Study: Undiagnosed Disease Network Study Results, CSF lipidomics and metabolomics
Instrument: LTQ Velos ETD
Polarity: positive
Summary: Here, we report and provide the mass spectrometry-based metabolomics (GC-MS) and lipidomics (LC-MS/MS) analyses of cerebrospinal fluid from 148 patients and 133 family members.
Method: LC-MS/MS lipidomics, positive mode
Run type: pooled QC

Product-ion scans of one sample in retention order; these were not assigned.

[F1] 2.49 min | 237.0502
109.052 | 3; 119.033 | 27; 123.105 | 5; 131.054 | 2; 138.158 | 3; 139.147 | 2; 149.002 | 3; 153.135 | 2; 158.982 | 2; 160.016 | 2; 163.157 | 7; 173.088 | 4; 177.141 | 8; 179.216 | 8; 181.162 | 2; 205.054 | 100; 219.091 | 23; 220.129 | 5

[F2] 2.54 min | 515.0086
104.992 | 32; 186.996 | 100; 268.999 | 47

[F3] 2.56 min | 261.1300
165.039 | 5; 177.041 | 2; 183.006 | 86; 197.233 | 2; 201.192 | 1; 225.183 | 12; 228.974 | 100; 243.142 | 3

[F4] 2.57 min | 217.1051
97.119 | 7; 127.107 | 11; 130.968 | 6; 135.062 | 22; 144.102 | 4; 153.067 | 30; 154.130 | 16; 155.087 | 86; 159.193 | 5; 161.120 | 5; 171.153 | 9; 173.162 | 48; 175.183 | 8; 181.118 | 4; 185.011 | 16; 189.185 | 12; 199.104 | 100; 200.153 | 4

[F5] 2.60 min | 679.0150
104.992 | 11; 186.996 | 48; 268.999 | 100; 351.002 | 1

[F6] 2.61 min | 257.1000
111.091 | 16; 125.152 | 9; 126.098 | 6; 138.112 | 17; 155.089 | 71; 159.069 | 100; 171.145 | 7; 175.025 | 64; 189.201 | 7; 193.246 | 18; 196.176 | 6; 197.094 | 19; 211.126 | 8; 214.180 | 7; 225.179 | 20; 229.065 | 7; 239.219 | 49; 240.229 | 11

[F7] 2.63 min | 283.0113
89.025 | 65; 133.073 | 95; 150.070 | 11; 177.151 | 100; 195.232 | 19; 201.059 | 13; 208.184 | 10; 209.085 | 10; 213.265 | 4; 219.221 | 5; 221.131 | 13; 223.168 | 36; 224.194 | 4; 225.128 | 6; 237.245 | 4; 239.266 | 16; 265.231 | 44; 266.138 | 11

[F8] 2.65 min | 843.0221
514.450 | 1; 515.067 | 14; 597.157 | 4; 677.407 | 2; 679.035 | 100; 761.009 | 37

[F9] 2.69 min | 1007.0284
515.097 | 1; 679.055 | 7; 761.039 | 4; 842.265 | 12; 843.130 | 100; 924.178 | 2; 925.119 | 23

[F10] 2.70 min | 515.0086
104.992 | 34; 186.996 | 100; 268.999 | 47

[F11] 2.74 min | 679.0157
104.992 | 11; 186.996 | 47; 268.999 | 100; 351.002 | 1

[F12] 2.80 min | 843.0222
515.045 | 14; 597.047 | 4; 677.958 | 5; 679.049 | 100; 759.535 | 2; 761.032 | 39

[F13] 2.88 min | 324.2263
236.237 | 1; 249.225 | 100; 264.241 | 1; 292.053 | 2; 306.204 | 3; 307.230 | 2

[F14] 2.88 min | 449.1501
128.954 | 2; 147.117 | 1; 163.016 | 1; 260.993 | 10; 337.025 | 60; 367.186 | 1; 393.087 | 100; 449.148 | 16

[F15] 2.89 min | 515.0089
104.992 | 35; 123.042 | 16; 128.954 | 72; 137.057 | 11; 181.083 | 22; 186.996 | 100; 195.099 | 15; 197.078 | 12; 253.143 | 10; 255.121 | 9; 268.896 | 15; 268.998 | 47; 309.169 | 9; 350.897 | 12; 357.151 | 8; 369.186 | 8; 374.857 | 8; 383.203 | 20

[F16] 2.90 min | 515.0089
194.985 | 15; 211.010 | 14; 253.122 | 12; 269.054 | 12; 309.226 | 13; 311.193 | 16; 325.253 | 11; 327.292 | 11; 383.218 | 21; 385.134 | 19; 427.270 | 28; 432.959 | 100; 441.232 | 14; 455.150 | 34; 483.360 | 19; 485.316 | 11; 497.333 | 62; 498.333 | 21

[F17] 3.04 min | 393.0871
333.202 | 1; 337.025 | 100; 375.230 | 4

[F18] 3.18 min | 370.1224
156.101 | 7; 202.131 | 3; 281.202 | 5; 294.151 | 15; 295.282 | 3; 311.306 | 90; 312.247 | 46; 322.186 | 100; 335.237 | 4; 338.075 | 38; 351.232 | 3; 352.171 | 8; 353.299 | 9

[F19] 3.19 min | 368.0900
123.093 | 4; 152.069 | 4; 184.068 | 7; 279.262 | 4; 280.196 | 6; 292.233 | 5; 305.214 | 9; 308.185 | 5; 309.163 | 8; 310.262 | 5; 315.270 | 12; 322.271 | 3; 323.292 | 3; 333.224 | 20; 335.232 | 7; 349.334 | 12; 350.257 | 37; 351.263 | 100

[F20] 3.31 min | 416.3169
123.113 | 1; 169.079 | 1; 312.284 | 1; 328.170 | 1; 341.201 | 1; 356.249 | 2; 357.269 | 2; 358.243 | 1; 359.086 | 2; 361.218 | 1; 370.260 | 1; 371.247 | 1; 380.328 | 1; 381.155 | 3; 384.255 | 2; 398.145 | 9; 399.216 | 20; 416.313 | 100

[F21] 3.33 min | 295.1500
134.118 | 1; 162.041 | 100; 174.149 | 2; 207.100 | 1; 277.217 | 3; 295.151 | 15

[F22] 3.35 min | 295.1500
123.139 | 2; 134.148 | 1; 137.126 | 1; 162.070 | 100; 163.004 | 1; 207.187 | 2; 235.233 | 2; 237.202 | 2; 249.129 | 3; 253.317 | 1; 259.291 | 2; 263.124 | 2; 277.216 | 22

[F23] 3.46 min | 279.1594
123.109 | 5; 149.049 | 24; 167.155 | 4; 171.791 | 3; 191.143 | 3; 195.131 | 4; 203.124 | 4; 205.081 | 100; 219.186 | 14; 221.134 | 9; 223.250 | 3; 233.245 | 7; 237.216 | 4; 243.214 | 12; 247.237 | 5; 251.236 | 5; 261.208 | 63; 262.199 | 3

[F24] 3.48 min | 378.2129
97.099 | 6; 99.086 | 10; 101.140 | 5; 111.024 | 8; 113.006 | 6; 115.152 | 10; 141.146 | 11; 157.105 | 5; 248.186 | 5; 318.191 | 6; 332.334 | 18; 333.297 | 4; 342.082 | 5; 343.190 | 9; 346.327 | 100; 360.195 | 70; 361.169 | 36; 365.239 | 4

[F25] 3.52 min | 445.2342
181.120 | 3; 195.247 | 2; 211.026 | 2; 223.139 | 2; 239.274 | 2; 255.221 | 4; 313.232 | 3; 315.238 | 3; 325.071 | 2; 385.048 | 7; 387.167 | 6; 399.184 | 3; 401.097 | 2; 409.315 | 4; 427.233 | 69; 428.307 | 100; 429.090 | 19; 436.867 | 3

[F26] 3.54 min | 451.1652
331.160 | 4; 339.099 | 2; 363.328 | 1; 369.267 | 1; 377.221 | 2; 387.184 | 48; 387.847 | 2; 391.252 | 2; 393.228 | 2; 395.089 | 100; 415.331 | 1; 419.228 | 1; 433.164 | 45

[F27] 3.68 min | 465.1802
331.113 | 4; 369.118 | 1; 377.161 | 3; 387.177 | 62; 408.317 | 4; 409.111 | 57; 433.136 | 100; 447.311 | 3

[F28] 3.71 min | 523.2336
309.106 | 5; 325.295 | 8; 365.172 | 8; 369.242 | 6; 403.160 | 8; 421.135 | 8; 435.148 | 19; 449.281 | 6; 463.208 | 39; 465.156 | 100; 467.153 | 5; 477.235 | 10; 479.261 | 16; 487.384 | 6; 504.390 | 7; 505.279 | 50; 506.176 | 25; 514.993 | 8

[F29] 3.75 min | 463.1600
147.117 | 1; 275.009 | 14; 351.040 | 18; 407.103 | 100

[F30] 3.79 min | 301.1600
283.171 | 62; 283.206 | 100

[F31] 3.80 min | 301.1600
163.137 | 5; 175.180 | 3; 197.187 | 3; 205.246 | 4; 213.125 | 8; 227.260 | 9; 231.213 | 9; 241.263 | 17; 243.148 | 11; 245.191 | 10; 255.231 | 17; 257.213 | 5; 259.268 | 20; 265.222 | 6; 269.297 | 5; 273.226 | 12; 283.218 | 100; 284.185 | 9

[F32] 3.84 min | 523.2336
99.135 | 50; 151.098 | 48; 172.066 | 55; 268.847 | 44; 387.195 | 100; 433.153 | 71; 443.225 | 61; 465.182 | 98

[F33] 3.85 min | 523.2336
235.067 | 3; 251.149 | 2; 335.241 | 4; 337.362 | 4; 365.082 | 2; 393.223 | 4; 398.390 | 2; 409.216 | 5; 421.306 | 5; 435.432 | 3; 449.075 | 5; 463.148 | 23; 465.180 | 93; 505.280 | 14; 506.236 | 3; 514.876 | 7; 517.343 | 5; 523.235 | 100

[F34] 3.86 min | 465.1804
331.153 | 4; 377.135 | 3; 387.185 | 65; 408.306 | 3; 409.133 | 40; 433.179 | 100; 447.270 | 1

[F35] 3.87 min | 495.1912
195.074 | 1; 313.133 | 2; 369.240 | 13; 383.076 | 1; 385.217 | 2; 439.172 | 100; 440.044 | 2; 463.298 | 1; 477.312 | 1

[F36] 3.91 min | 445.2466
239.025 | 1; 255.237 | 1; 313.239 | 2; 315.259 | 2; 316.182 | 1; 357.192 | 1; 385.104 | 3; 387.234 | 2; 409.357 | 3; 410.331 | 1; 427.303 | 69; 428.316 | 100; 429.230 | 9

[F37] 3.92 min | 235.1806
123.103 | 4; 133.162 | 4; 137.108 | 7; 161.157 | 4; 175.184 | 16; 177.125 | 11; 179.190 | 15; 189.149 | 15; 191.234 | 6; 193.168 | 6; 199.106 | 7; 203.208 | 4; 207.155 | 10; 217.128 | 100

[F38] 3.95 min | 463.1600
147.117 | 1; 177.031 | 1; 275.008 | 13; 351.040 | 18; 407.102 | 100

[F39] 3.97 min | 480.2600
133.087 | 4; 164.047 | 4; 179.046 | 3; 180.042 | 12; 194.057 | 4; 195.042 | 17; 240.816 | 2; 243.168 | 2; 283.109 | 5; 293.849 | 3; 313.121 | 11; 369.183 | 44; 407.102 | 36; 424.129 | 63; 431.791 | 2; 448.163 | 2; 463.165 | 100; 469.485 | 2

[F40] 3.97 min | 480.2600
180.112 | 1; 369.258 | 2; 399.775 | 1; 400.454 | 13; 407.182 | 2; 408.869 | 2; 419.313 | 1; 420.337 | 1; 421.320 | 1; 422.485 | 2; 424.137 | 24; 425.229 | 4; 461.475 | 2; 463.142 | 100; 464.209 | 5; 472.047 | 15

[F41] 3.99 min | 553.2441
114.032 | 8; 137.059 | 10; 140.827 | 10; 175.060 | 8; 178.189 | 8; 187.107 | 9; 194.949 | 7; 325.029 | 9; 341.166 | 11; 362.126 | 9; 369.179 | 11; 381.000 | 8; 435.903 | 9; 439.128 | 29; 495.191 | 100; 500.683 | 9

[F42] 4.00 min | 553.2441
365.235 | 3; 407.271 | 2; 409.219 | 3; 465.289 | 5; 466.185 | 4; 473.266 | 2; 479.288 | 3; 492.405 | 3; 493.263 | 11; 495.193 | 100; 507.485 | 2; 509.123 | 4; 521.399 | 2; 534.366 | 3; 535.246 | 12; 536.062 | 5; 544.311 | 6; 545.080 | 4

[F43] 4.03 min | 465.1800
331.138 | 4; 369.222 | 1; 377.096 | 3; 387.211 | 62; 408.284 | 4; 409.149 | 48; 433.168 | 100

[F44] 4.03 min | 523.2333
149.064 | 4; 239.204 | 2; 273.212 | 3; 281.082 | 2; 309.173 | 3; 349.189 | 3; 364.932 | 3; 435.285 | 4; 445.285 | 2; 449.087 | 4; 463.202 | 21; 465.142 | 100; 470.692 | 2; 475.415 | 3; 479.211 | 4; 504.423 | 2; 505.411 | 23; 506.228 | 14

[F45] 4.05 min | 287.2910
104.103 | 8; 128.089 | 11; 147.143 | 100; 159.089 | 3; 201.153 | 3; 202.055 | 3; 269.199 | 16

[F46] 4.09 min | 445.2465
181.234 | 6; 199.211 | 4; 213.067 | 4; 255.190 | 8; 313.220 | 6; 315.330 | 4; 325.340 | 5; 327.214 | 3; 329.243 | 3; 357.247 | 8; 381.377 | 4; 385.175 | 10; 387.394 | 8; 389.245 | 3; 426.679 | 4; 427.392 | 66; 428.322 | 100; 429.176 | 30

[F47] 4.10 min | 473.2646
341.067 | 2; 343.216 | 3; 375.089 | 2; 385.246 | 3; 409.223 | 4; 410.290 | 2; 413.189 | 5; 415.264 | 5; 417.105 | 2; 425.375 | 22; 426.165 | 4; 427.387 | 3; 455.150 | 14; 456.317 | 4; 461.852 | 4; 464.957 | 2; 467.443 | 100; 468.110 | 3

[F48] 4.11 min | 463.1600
147.117 | 1; 275.008 | 10; 351.040 | 17; 407.103 | 100; 463.166 | 33

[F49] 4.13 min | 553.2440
267.190 | 1; 367.288 | 2; 423.294 | 3; 425.162 | 2; 427.243 | 1; 451.269 | 1; 465.178 | 5; 466.208 | 3; 493.107 | 10; 495.176 | 100; 496.051 | 2; 508.930 | 3; 517.075 | 3; 521.836 | 1; 534.485 | 3; 535.267 | 11; 536.158 | 2; 544.774 | 11

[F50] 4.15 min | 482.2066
123.092 | 2; 397.215 | 2; 421.061 | 2; 422.263 | 4; 423.229 | 2; 424.489 | 4; 425.139 | 4; 426.260 | 2; 437.431 | 2; 440.289 | 9; 447.352 | 2; 453.116 | 2; 463.253 | 2; 464.240 | 14; 465.201 | 100; 465.837 | 4; 473.174 | 4; 474.004 | 2

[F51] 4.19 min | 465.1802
331.102 | 4; 369.233 | 1; 377.067 | 3; 387.151 | 61; 387.910 | 2; 407.198 | 1; 408.327 | 4; 409.125 | 53; 433.121 | 100; 433.792 | 2

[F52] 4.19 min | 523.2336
238.272 | 2; 277.287 | 3; 279.257 | 2; 309.309 | 5; 321.256 | 3; 329.092 | 3; 351.319 | 3; 393.418 | 2; 401.983 | 5; 435.255 | 4; 463.313 | 15; 464.122 | 3; 465.311 | 100; 492.677 | 2; 505.364 | 18; 507.167 | 7; 514.979 | 3; 515.656 | 2

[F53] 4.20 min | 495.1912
195.158 | 1; 313.188 | 2; 369.232 | 13; 385.185 | 2; 439.164 | 100; 440.013 | 1; 463.195 | 1

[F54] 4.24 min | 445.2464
180.191 | 10; 216.970 | 13; 239.025 | 11; 254.165 | 26; 259.057 | 10; 269.113 | 10; 313.206 | 20; 315.242 | 11; 325.197 | 9; 327.047 | 9; 341.133 | 8; 367.209 | 16; 384.903 | 19; 387.074 | 35; 423.423 | 10; 427.168 | 100; 428.273 | 38; 429.210 | 57

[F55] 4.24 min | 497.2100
97.005 | 18; 149.036 | 6; 167.047 | 8; 189.032 | 20; 197.058 | 50; 241.063 | 14; 245.094 | 100; 301.157 | 36; 314.124 | 3; 370.187 | 8; 371.190 | 3; 391.108 | 7; 401.210 | 55; 409.118 | 4; 419.220 | 14; 440.132 | 9; 441.135 | 5; 447.171 | 12

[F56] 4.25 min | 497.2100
197.072 | 14; 245.149 | 1; 301.164 | 3; 370.270 | 2; 371.260 | 2; 401.281 | 45; 409.193 | 2; 418.667 | 6; 419.286 | 100; 439.223 | 3; 440.184 | 11; 441.156 | 12; 447.214 | 23; 454.913 | 2; 465.192 | 59; 465.962 | 2; 479.240 | 27

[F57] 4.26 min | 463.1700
275.009 | 10; 351.040 | 17; 407.103 | 100; 463.166 | 29

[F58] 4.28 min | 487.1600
431.250 | 25; 439.971 | 100; 481.982 | 99

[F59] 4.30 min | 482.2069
422.450 | 1; 423.129 | 1; 425.226 | 3; 434.407 | 1; 440.082 | 10; 440.842 | 2; 463.353 | 1; 464.372 | 11; 465.211 | 100; 466.035 | 1; 473.007 | 2

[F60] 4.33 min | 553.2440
237.208 | 1; 423.271 | 2; 425.245 | 1; 451.335 | 1; 465.208 | 9; 466.254 | 5; 493.256 | 4; 494.349 | 2; 495.216 | 100; 496.292 | 1; 505.749 | 2; 517.507 | 1; 534.693 | 1; 535.447 | 7; 543.996 | 3; 544.979 | 4

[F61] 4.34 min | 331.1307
83.096 | 12; 101.068 | 4; 175.055 | 71; 181.121 | 7; 227.058 | 9; 231.070 | 49; 245.086 | 1; 271.162 | 2; 275.086 | 100; 275.733 | 2; 289.212 | 1; 295.228 | 1; 299.310 | 1; 301.104 | 2; 303.279 | 1; 312.244 | 1; 313.196 | 12; 314.277 | 1

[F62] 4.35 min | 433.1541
147.027 | 3; 321.068 | 20; 347.094 | 4; 377.122 | 100; 387.225 | 4; 388.233 | 5; 396.262 | 3; 397.423 | 2; 403.186 | 1; 414.363 | 3; 415.304 | 2

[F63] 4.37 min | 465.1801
331.158 | 4; 369.195 | 1; 377.085 | 2; 387.205 | 65; 387.862 | 2; 408.178 | 4; 409.152 | 31; 433.173 | 100; 433.846 | 2

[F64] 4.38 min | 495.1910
195.078 | 2; 313.168 | 2; 369.227 | 12; 439.149 | 100; 439.853 | 3

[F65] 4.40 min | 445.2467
195.246 | 19; 239.194 | 17; 312.297 | 15; 327.206 | 32; 329.145 | 16; 341.051 | 30; 383.387 | 38; 387.146 | 15; 389.288 | 14; 397.249 | 15; 401.195 | 25; 409.362 | 28; 410.465 | 14; 427.309 | 100; 428.509 | 67; 429.186 | 41; 436.950 | 18; 439.305 | 56

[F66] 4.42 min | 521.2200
314.901 | 18; 409.349 | 27; 413.968 | 22; 433.289 | 25; 444.363 | 42; 459.486 | 19; 461.348 | 74; 462.302 | 16; 463.290 | 35; 465.348 | 18; 469.463 | 31; 477.155 | 16; 485.338 | 50; 502.687 | 22; 503.349 | 100; 504.381 | 32; 505.225 | 23; 515.962 | 24

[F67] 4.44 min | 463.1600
275.008 | 9; 351.040 | 17; 407.102 | 100; 463.165 | 29

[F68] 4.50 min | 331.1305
83.038 | 9; 101.133 | 4; 175.030 | 70; 180.995 | 7; 227.035 | 9; 231.088 | 48; 271.254 | 1; 275.035 | 100; 283.069 | 1; 301.180 | 2; 303.317 | 1; 313.257 | 5

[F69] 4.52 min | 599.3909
158.988 | 3; 166.118 | 4; 184.153 | 55; 202.180 | 2; 216.123 | 28; 298.148 | 100; 302.210 | 12; 385.248 | 22; 416.220 | 2; 459.283 | 4; 467.369 | 15; 499.294 | 37; 500.369 | 2; 539.263 | 2; 541.211 | 2; 543.373 | 2; 581.304 | 4; 599.397 | 62

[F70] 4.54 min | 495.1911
195.076 | 2; 313.120 | 1; 369.225 | 12; 383.112 | 1; 439.154 | 100; 440.122 | 3

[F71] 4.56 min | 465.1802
331.179 | 4; 369.311 | 2; 377.015 | 3; 387.199 | 72; 407.897 | 2; 409.114 | 39; 409.847 | 1; 415.234 | 1; 429.314 | 1; 433.176 | 100; 434.146 | 1; 447.308 | 5; 448.259 | 1

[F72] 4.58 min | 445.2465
115.068 | 11; 238.983 | 18; 251.204 | 24; 252.169 | 33; 255.199 | 18; 314.162 | 17; 331.217 | 10; 347.078 | 18; 351.318 | 16; 385.282 | 13; 389.182 | 16; 396.331 | 29; 401.487 | 35; 427.194 | 39; 428.201 | 6; 429.069 | 100

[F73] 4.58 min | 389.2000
175.015 | 2; 176.019 | 2; 177.020 | 2; 231.078 | 1; 233.083 | 2; 276.073 | 1; 277.074 | 4; 331.133 | 2; 332.134 | 29; 333.136 | 100; 389.199 | 28

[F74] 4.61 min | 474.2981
153.077 | 6; 169.207 | 6; 281.007 | 6; 283.175 | 7; 313.188 | 7; 343.235 | 7; 387.265 | 100; 414.046 | 6; 425.211 | 6; 426.967 | 7; 428.423 | 6; 438.478 | 6; 439.282 | 29; 455.659 | 17; 456.430 | 25; 457.223 | 75; 465.710 | 11; 467.941 | 22
